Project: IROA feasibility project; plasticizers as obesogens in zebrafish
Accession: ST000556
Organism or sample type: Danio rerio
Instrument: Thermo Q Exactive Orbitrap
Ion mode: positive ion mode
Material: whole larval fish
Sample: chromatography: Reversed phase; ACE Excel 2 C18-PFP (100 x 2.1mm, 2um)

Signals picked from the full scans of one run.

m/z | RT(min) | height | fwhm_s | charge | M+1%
313.236 | 10.96 | 2.3e5 | 2 | 1 | 23
268.225 | 10.96 | 2.2e5 | 2 | 1 | 16
226.127 | 10.96 | 1.6e5 | 2 | 2 | 34
185.153 | 10.96 | 8.1e4 | 3 | 1 | 12
293.135 | 10.96 | 4.4e4 | 3 | - | -
83.517 | 10.97 | 5.8e4 | 2 | - | -
207.136 | 10.97 | 5.2e4 | 3 | - | -
131.533 | 10.97 | 5.6e4 | 9 | - | -
125.096 | 10.97 | 4.0e4 | 8 | - | -
90.548 | 10.98 | 6.5e4 | 11 | - | -
90.550 | 10.99 | 3.9e4 | 6 | - | -
366.283 | 10.99 | 9.2e4 | 5 | 1 | 20
349.257 | 10.99 | 5.3e4 | 5 | - | -
166.112 | 10.99 | 4.9e4 | 6 | - | -
82.022 | 10.99 | 1.6e5 | 4 | - | -
385.183 | 10.99 | 9.7e4 | 5 | 1 | 21
371.239 | 10.99 | 6.2e4 | 4 | - | -
90.504 | 10.99 | 5.9e4 | 11 | - | -
176.083 | 11.00 | 7.0e4 | 2 | - | -
309.166 | 11.00 | 4.6e4 | 7 | 1 | 22
231.158 | 11.00 | 1.6e5 | 2 | 1 | 11
213.148 | 11.00 | 9.1e4 | 2 | 1 | 13
253.104 | 11.00 | 6.2e4 | 2 | - | -
343.114 | 11.00 | 4.2e4 | 3 | - | -
327.141 | 11.01 | 2.3e5 | 3 | 1 | 17
387.274 | 11.01 | 5.5e4 | 4 | - | -
89.507 | 11.01 | 1.4e5 | 3 | - | -
369.189 | 11.03 | 4.3e4 | 4 | 1 | 30
90.504 | 11.03 | 5.3e4 | 18 | - | -
200.073 | 11.03 | 4.3e4 | 3 | - | -
341.157 | 11.05 | 5.0e4 | 4 | - | -
89.507 | 11.05 | 1.3e5 | 2 | - | -
239.127 | 11.05 | 1.3e5 | 3 | 1 | 11
163.075 | 11.05 | 7.1e4 | 3 | - | -
83.517 | 11.06 | 5.7e4 | 7 | - | -
222.120 | 11.07 | 7.9e4 | 4 | 2 | 23
163.039 | 11.07 | 7.8e4 | 3 | - | -
195.065 | 11.07 | 4.2e4 | 3 | - | -
313.236 | 11.08 | 3.1e5 | 2 | 1 | 22
295.227 | 11.08 | 2.5e5 | 2 | 1 | 23
405.285 | 11.08 | 2.0e5 | 4 | - | -
226.128 | 11.08 | 1.8e5 | 2 | 2 | 28
385.182 | 11.08 | 1.6e5 | 3 | 1 | 20
322.186 | 11.08 | 7.3e4 | 3 | - | -
348.274 | 11.08 | 6.3e4 | 2 | - | -
284.961 | 11.08 | 6.2e4 | 2 | - | -
286.958 | 11.08 | 5.3e4 | 2 | - | -
350.217 | 11.08 | 4.2e4 | 2 | - | -
343.114 | 11.08 | 5.2e4 | 3 | - | -
89.507 | 11.09 | 1.4e5 | 2 | - | -
102.063 | 11.09 | 7.1e4 | 5 | - | -
387.274 | 11.09 | 6.9e4 | 4 | 1 | 27
90.550 | 11.09 | 4.7e4 | 7 | - | -
406.286 | 11.09 | 4.5e4 | 4 | - | -
192.138 | 11.10 | 1.5e5 | 2 | 1 | 15
90.507 | 11.10 | 5.9e4 | 8 | - | -
177.164 | 11.10 | 1.7e5 | 2 | 1 | 15
195.174 | 11.11 | 2.9e5 | 2 | 1 | 14
235.166 | 11.11 | 2.2e5 | 3 | 1 | 14
99.014 | 11.11 | 5.2e4 | 11 | - | -
213.184 | 11.11 | 4.7e4 | 2 | - | -
343.187 | 11.11 | 4.7e4 | 2 | - | -
199.169 | 11.11 | 8.4e4 | 3 | 1 | 15
616.460 | 11.11 | 7.3e4 | 5 | 1 | 40
181.086 | 11.12 | 7.4e4 | 4 | - | -
102.007 | 11.12 | 7.3e4 | 2 | - | -
151.148 | 11.13 | 9.5e4 | 3 | 1 | 12
169.159 | 11.13 | 8.0e4 | 3 | - | -
215.164 | 11.13 | 7.1e4 | 2 | - | -
237.146 | 11.13 | 6.3e4 | 3 | - | -
197.153 | 11.13 | 4.8e4 | 4 | - | -
293.171 | 11.13 | 9.4e4 | 5 | - | -
102.061 | 11.13 | 8.4e4 | 5 | - | -
253.081 | 11.14 | 1.1e5 | 2 | 1 | 12
135.080 | 11.14 | 3.9e4 | 2 | - | -
311.145 | 11.15 | 1.3e5 | 3 | 1 | 16
209.092 | 11.15 | 6.4e4 | 2 | - | -
169.533 | 11.16 | 7.8e4 | 3 | 2 | 20
94.065 | 11.16 | 4.1e4 | 77 | - | -
181.041 | 11.16 | 2.3e5 | 2 | 2 | 20
385.182 | 11.16 | 1.0e5 | 3 | - | -
160.527 | 11.16 | 9.1e4 | 2 | 2 | 19
102.006 | 11.16 | 7.9e4 | 5 | - | -
224.063 | 11.16 | 6.7e4 | 3 | - | -
225.060 | 11.16 | 4.2e4 | 2 | - | -
82.022 | 11.17 | 1.5e5 | 11 | - | -
165.113 | 11.17 | 5.6e4 | 73 | - | -
89.507 | 11.17 | 1.3e5 | 3 | - | -
171.138 | 11.18 | 8.7e4 | 4 | 1 | 14
157.122 | 11.18 | 6.1e4 | 8 | - | -
178.035 | 11.18 | 1.1e5 | 2 | - | -
312.141 | 11.18 | 7.3e4 | 2 | 1 | 22
160.034 | 11.18 | 5.5e4 | 2 | - | -
318.130 | 11.19 | 2.6e5 | 2 | 1 | 17
179.070 | 11.19 | 4.9e4 | 2 | - | -
149.521 | 11.19 | 4.7e4 | 2 | - | -
240.086 | 11.19 | 3.8e4 | 2 | - | -
293.171 | 11.19 | 1.1e5 | 3 | 1 | 17
136.075 | 11.19 | 4.7e4 | 3 | - | -
341.157 | 11.19 | 7.2e4 | 3 | 1 | 18
